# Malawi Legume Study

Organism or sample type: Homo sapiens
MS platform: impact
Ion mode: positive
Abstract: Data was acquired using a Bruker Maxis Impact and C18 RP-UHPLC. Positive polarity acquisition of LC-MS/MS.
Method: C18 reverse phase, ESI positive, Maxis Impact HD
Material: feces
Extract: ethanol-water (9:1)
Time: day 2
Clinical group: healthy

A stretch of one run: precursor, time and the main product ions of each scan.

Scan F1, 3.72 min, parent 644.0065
ProductMz  int
644.010  100
446.171  15
460.987  14
330.829  12
314.081  12
433.509  11
572.189  11
369.044  10
464.737  10
359.948  10
466.268  10
476.775  10
535.623  10
539.112  10

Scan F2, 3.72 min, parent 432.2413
ProductMz  int
432.241  100
304.121  29
240.106  24
414.233  21
293.213  14
430.221  9
121.104  9
415.235  8
122.023  7
368.240  7
416.245  7
286.111  7
311.224  7
178.067  6

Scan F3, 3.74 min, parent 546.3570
ProductMz  int
546.349  100
293.210  11
507.502  10
287.155  10
430.234  10
510.335  10
350.378  9
443.032  9
219.080  9
526.014  9
307.136  8
522.472  8
224.035  8
397.037  8

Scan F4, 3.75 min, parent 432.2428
ProductMz  int
432.241  100
293.215  16
414.235  16
304.123  13
240.106  9
277.219  7
286.110  6
167.101  5
415.249  5
151.114  4
241.108  4
275.208  4
341.303  4
109.098  4

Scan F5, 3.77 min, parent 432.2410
ProductMz  int
432.241  100
414.229  16
293.211  9
416.244  8
240.105  8
396.204  7
304.120  6
232.100  5
415.233  4
226.883  4
286.118  4
398.214  4
132.007  4
429.948  4

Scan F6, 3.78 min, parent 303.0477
ProductMz  int
303.049  100
211.198  8
237.129  8
212.952  7
153.009  7
242.141  7
301.154  7
147.039  7
152.891  7
161.026  6
273.161  6
131.084  6
217.075  6
214.891  6

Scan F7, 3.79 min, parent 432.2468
ProductMz  int
432.243  100
414.232  28
304.118  24
293.213  15
240.107  13
163.150  11
415.240  8
194.117  8
127.139  7
350.219  7
287.106  7
286.114  6
387.035  6
294.218  6

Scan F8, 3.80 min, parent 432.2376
ProductMz  int
432.242  100
304.121  23
414.228  13
293.212  10
240.103  10
258.115  10
430.218  8
416.245  5
415.228  5
211.136  5
296.686  4
291.196  4
107.089  4
328.821  4

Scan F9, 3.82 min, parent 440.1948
ProductMz  int
177.057  100
145.029  22
323.089  15
171.112  15
149.063  14
262.069  12
150.044  11
178.056  11
344.651  10
264.100  10
369.764  10
87.082  9
276.178  9
438.344  9

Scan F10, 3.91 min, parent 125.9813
ProductMz  int
84.960  100
102.964  6
120.982  6
81.034  5

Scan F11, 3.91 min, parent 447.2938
ProductMz  int
447.289  100
291.195  32
309.208  13
430.228  8
165.087  6
292.204  6
431.233  5
327.033  5
403.104  4
405.892  4
427.687  4
376.225  4
252.104  4
132.097  4

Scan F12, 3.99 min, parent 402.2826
ProductMz  int
402.284  100
138.141  8
137.135  7
121.097  7
376.996  7
367.000  6
232.055  6
155.009  6
192.889  5
278.007  5
95.086  5
131.032  4
373.305  4
161.097  4

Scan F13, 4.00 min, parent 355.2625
ProductMz  int
355.260  100
247.172  15
119.082  11
107.065  10
158.106  9
331.117  9
228.825  9
133.106  9
157.098  8
147.113  8
211.146  8
332.046  8
189.167  7
213.126  7

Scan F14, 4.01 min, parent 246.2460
ProductMz  int
246.245  100
139.057  11
228.236  11
217.075  10
187.143  10
146.178  9
107.085  7
203.218  7
240.913  7
97.012  7
235.959  7
143.069  6
228.968  6
191.021  5

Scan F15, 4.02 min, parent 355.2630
ProductMz  int
355.260  100
159.115  15
353.229  14
119.091  13
247.175  9
308.677  9
131.087  8
145.103  8
261.184  8
309.151  7
91.056  7
332.909  6
81.068  6
214.166  6

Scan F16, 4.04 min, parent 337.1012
ProductMz  int
337.106  100
331.209  17
210.953  10
162.062  8
234.109  7
194.035  7
245.082  6
303.110  5
285.044  5
326.034  5
221.192  5
160.000  4
174.013  4
184.049  4

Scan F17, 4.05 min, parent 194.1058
ProductMz  int
135.045  100
171.122  74
170.969  49
170.019  46
83.014  44
131.949  43
136.122  40
169.947  35
167.090  31
170.930  31
99.985  29
177.114  29
95.086  24

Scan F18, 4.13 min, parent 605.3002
ProductMz  int
166.086  100
291.168  31
148.076  27
357.143  16
289.159  15
273.158  12
87.958  10
312.132  10
448.159  10
149.068  10
292.176  10
175.069  8
310.350  8
557.012  8

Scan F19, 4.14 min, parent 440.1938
ProductMz  int
177.055  100
145.027  28
308.067  18
146.031  11
117.034  8
160.211  7
406.998  7
191.025  6
293.106  6
208.046  6
265.988  6
351.039  6
393.421  6
136.076  6

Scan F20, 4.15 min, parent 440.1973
ProductMz  int
177.054  100
145.033  19
337.199  17
351.085  14
309.077  12
384.321  11
401.302  10
197.011  10
295.926  10
378.969  9
384.059  9
325.920  9
402.128  9
146.035  9

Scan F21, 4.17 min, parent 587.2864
ProductMz  int
587.290  100
355.262  32
464.214  32
344.173  26
343.170  26
462.195  25
585.266  22
463.200  19
373.273  15
331.165  15
419.217  13
333.187  13
465.230  11
297.124  11

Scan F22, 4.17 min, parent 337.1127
ProductMz  int
331.217  100
327.180  76
331.275  68
203.052  57
294.945  56
306.170  56
87.045  51
213.128  51
293.722  51
321.215  51
335.240  51
277.164  48
166.939  46
98.990  41

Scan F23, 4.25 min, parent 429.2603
ProductMz  int
429.264  100
293.209  12
369.673  11
408.013  11
192.813  10
376.169  10
380.145  10
268.156  10
349.420  10
131.087  10
310.112  10
110.102  9
192.114  9
379.934  9

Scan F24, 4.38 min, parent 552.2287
ProductMz  int
529.210  100
511.200  79
413.232  77
395.225  43
530.215  42
431.249  36
493.180  33
414.238  32
531.218  26
494.207  19
396.223  16
177.056  16
433.478  16
529.159  16

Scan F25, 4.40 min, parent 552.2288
ProductMz  int
529.214  100
413.231  34
530.221  32
511.204  28
395.225  16
431.250  12
512.211  11
414.236  9
493.193  9
531.223  8
494.198  8
529.107  8
396.224  7
547.228  7

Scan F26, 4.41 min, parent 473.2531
ProductMz  int
357.282  100
358.282  24
375.291  23
121.099  15
376.301  11
201.162  10
229.195  9
423.076  9
314.026  9
385.084  8
263.203  8
149.139  8
175.153  8
175.961  8

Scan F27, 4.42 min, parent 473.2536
ProductMz  int
357.277  100
358.280  17
376.307  13
289.213  9
161.131  8
147.112  8
130.046  7
284.055  7
429.522  7
359.290  6
355.142  6
368.863  6
175.150  6
221.162  6

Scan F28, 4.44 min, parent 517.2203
ProductMz  int
142.938  100
517.225  35
198.975  13
357.270  11
514.287  11
472.016  10
135.119  9
136.064  9
351.674  9
410.051  8
410.965  8
273.185  8
298.111  8
432.940  8

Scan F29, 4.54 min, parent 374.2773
ProductMz  int
355.263  100
356.267  29
374.276  10
239.180  10
245.154  7
213.164  7
159.117  6
337.253  6
254.203  6
199.147  5
145.101  5
227.179  5
185.132  5
273.186  4

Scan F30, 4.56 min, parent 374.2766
ProductMz  int
355.263  100
356.266  28
239.179  10
374.277  10
245.153  7
213.163  6
159.117  5
254.203  5
227.180  5
145.101  5
337.252  5
